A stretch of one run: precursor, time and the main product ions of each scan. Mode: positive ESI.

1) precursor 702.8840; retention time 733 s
```text
146.156  70
159.002  342
216.985  62
227.005  751
228.011  71
295.006  75
359.280  70
363.013  853
431.019  1000
432.023  240
433.020  114
499.023  307
499.093  66
567.034  236
610.047  60
635.028  108
635.581  62
699.890  98
```

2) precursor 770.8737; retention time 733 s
```text
159.001  208
187.088  65
227.005  1000
228.020  89
325.293  217
325.330  61
326.297  90
363.011  179
365.015  60
431.018  307
499.023  552
500.029  98
501.027  97
567.026  284
567.098  61
635.029  166
703.039  109
768.949  65
```

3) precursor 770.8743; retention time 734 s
```text
159.001  472
196.188  73
200.993  59
227.005  1000
325.291  68
363.010  518
427.942  60
429.030  76
431.017  533
432.028  117
499.019  815
500.024  74
567.020  519
570.025  68
635.032  105
636.041  89
637.009  61
703.026  182
```

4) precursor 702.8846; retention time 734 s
```text
159.000  384
227.004  1000
295.008  68
296.026  69
345.879  61
352.919  55
363.012  376
364.016  74
431.016  617
432.013  95
450.476  68
494.694  82
499.020  375
567.028  223
568.034  63
633.096  70
635.040  72
663.695  60
```

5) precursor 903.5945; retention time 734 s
```text
158.997  174
227.003  1000
295.008  254
363.013  352
431.018  379
497.043  107
499.014  222
524.961  96
561.390  96
563.406  166
567.024  103
575.422  173
622.434  176
624.431  96
635.029  230
703.032  230
771.048  288
901.795  205
```

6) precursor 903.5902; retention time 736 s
```text
226.949  1000
362.922  500
430.909  232
560.237  93
566.888  150
567.884  102
575.262  97
622.275  136
623.277  120
624.279  158
634.874  110
702.858  188
766.437  86
770.849  139
771.850  92
838.846  101
901.573  151
903.587  131
```

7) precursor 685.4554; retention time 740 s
```text
219.159  711
230.982  611
268.927  755
343.311  545
355.153  600
363.012  689
367.146  622
375.427  545
420.999  1000
422.941  633
431.028  933
446.989  578
499.042  711
570.235  700
629.437  611
635.038  567
638.740  578
652.136  556
```

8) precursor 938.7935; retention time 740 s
```text
159.000  125
227.007  1000
228.006  104
256.038  114
277.248  244
295.012  176
363.015  178
420.999  123
431.011  384
556.998  167
567.023  239
598.985  106
703.040  201
771.035  129
907.054  121
919.784  178
935.783  112
936.804  108
```

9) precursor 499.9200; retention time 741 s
```text
90.994  41
159.002  234
200.040  50
223.060  51
227.006  1000
228.010  64
229.014  54
230.991  51
295.011  86
363.016  156
365.021  42
365.070  45
431.020  70
461.305  43
495.693  62
496.692  264
497.693  99
```

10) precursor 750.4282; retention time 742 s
```text
159.046  45
227.065  111
532.426  40
681.816  40
685.781  208
686.787  156
687.788  108
693.708  55
694.688  55
695.686  57
709.739  1000
709.882  67
710.745  482
711.743  676
712.744  192
713.771  50
748.228  93
```

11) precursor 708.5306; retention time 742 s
```text
227.065  245
433.129  109
439.423  431
440.427  103
495.517  1000
496.526  237
551.604  341
552.610  180
607.694  109
608.705  145
663.793  372
663.889  134
664.792  148
665.796  134
666.790  125
705.502  88
705.831  101
706.838  140
```

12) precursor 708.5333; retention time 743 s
```text
227.005  122
439.313  126
495.391  1000
496.394  352
497.399  187
536.427  82
551.467  457
552.475  237
554.471  68
607.545  202
663.621  572
664.628  402
674.661  69
688.660  94
705.311  143
705.654  73
706.660  82
707.020  67
```

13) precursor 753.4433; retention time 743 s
```text
227.008  112
228.012  60
685.609  1000
686.616  371
687.609  105
687.658  58
693.513  64
694.537  45
695.528  44
696.533  43
709.559  556
710.563  391
711.560  659
712.560  242
713.571  92
726.647  69
750.594  81
751.750  73
```

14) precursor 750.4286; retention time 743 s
```text
227.005  65
685.609  559
686.613  327
687.625  46
693.525  50
694.524  79
695.516  58
709.563  1000
710.563  563
711.562  528
712.561  217
713.568  59
```

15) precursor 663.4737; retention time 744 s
```text
158.958  119
226.952  289
362.928  173
383.138  373
384.282  88
430.917  86
439.203  628
440.206  106
441.240  83
495.263  1000
495.326  103
496.272  247
551.329  141
607.391  424
608.395  173
660.523  309
661.448  208
661.533  79
```

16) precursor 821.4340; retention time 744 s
```text
158.836  49
162.122  71
164.141  52
226.951  176
294.943  48
328.335  46
362.931  74
430.906  75
472.920  48
606.782  48
671.749  47
685.301  47
685.436  1000
686.439  415
687.447  119
726.471  110
727.468  65
770.844  50
```

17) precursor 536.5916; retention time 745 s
```text
128.951  409
162.941  381
171.074  619
226.951  552
256.264  562
282.287  419
284.296  1000
302.185  495
317.799  457
336.934  381
355.839  495
397.881  409
441.291  419
489.825  457
492.537  495
502.276  457
533.361  495
533.820  495
```

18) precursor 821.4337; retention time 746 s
```text
158.963  76
163.114  46
164.127  60
226.947  155
226.993  52
277.180  45
284.260  46
298.916  43
362.930  72
406.226  50
412.953  52
430.912  68
685.436  1000
686.438  398
687.440  215
706.867  53
726.475  70
819.618  72
```

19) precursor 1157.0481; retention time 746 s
```text
226.947  181
362.924  103
494.566  1000
495.567  317
496.573  86
498.900  134
```

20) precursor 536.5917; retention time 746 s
```text
116.109  623
135.006  913
158.959  623
226.956  739
254.282  797
266.031  623
268.292  696
284.303  710
288.004  652
298.333  696
336.795  768
362.923  681
367.894  623
422.893  928
533.333  696
533.553  1000
533.834  754
534.329  681
```

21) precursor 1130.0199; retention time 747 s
```text
158.962  55
200.973  61
226.955  100
249.154  53
324.891  63
362.922  96
430.910  69
464.512  64
466.532  1000
467.535  559
468.531  80
469.519  57
488.964  53
583.898  55
685.430  148
698.729  59
766.774  59
1071.831  78
```

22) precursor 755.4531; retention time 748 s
```text
226.949  65
685.434  500
686.436  227
687.435  170
695.354  55
696.346  92
709.372  41
710.382  328
711.378  1000
712.382  487
713.384  147
726.461  54
728.473  49
752.417  58
753.410  79
```

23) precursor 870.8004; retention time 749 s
```text
158.965  196
212.118  91
215.130  114
226.949  1000
294.932  105
362.920  289
420.313  101
430.914  366
432.925  114
498.897  107
533.258  95
556.810  105
566.892  304
583.908  112
593.283  174
737.993  105
760.960  101
832.294  149
```

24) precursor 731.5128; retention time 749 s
```text
226.950  122
362.925  51
430.911  99
685.434  93
686.439  1000
687.442  609
688.447  150
689.461  42
727.464  54
728.462  47
```

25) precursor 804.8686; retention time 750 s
```text
146.150  1000
227.005  190
363.010  110
431.013  98
499.023  64
567.025  42
```

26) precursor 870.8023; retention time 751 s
```text
159.002  258
227.003  1000
235.178  86
295.008  172
363.017  162
431.011  285
499.018  214
524.952  77
557.021  101
567.026  257
635.026  136
663.145  83
703.030  104
771.090  77
830.485  116
832.480  92
858.160  80
868.759  92
```

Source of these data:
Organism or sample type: Cyanobacteria
Mass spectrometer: maXis
Preparation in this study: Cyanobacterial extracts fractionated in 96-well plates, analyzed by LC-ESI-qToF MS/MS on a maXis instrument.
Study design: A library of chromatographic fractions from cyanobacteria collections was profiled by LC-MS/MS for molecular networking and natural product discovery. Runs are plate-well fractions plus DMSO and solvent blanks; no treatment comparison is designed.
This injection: method: LC-ESI-qToF MS/MS, maXis
Title: Cyanobacteria
Repository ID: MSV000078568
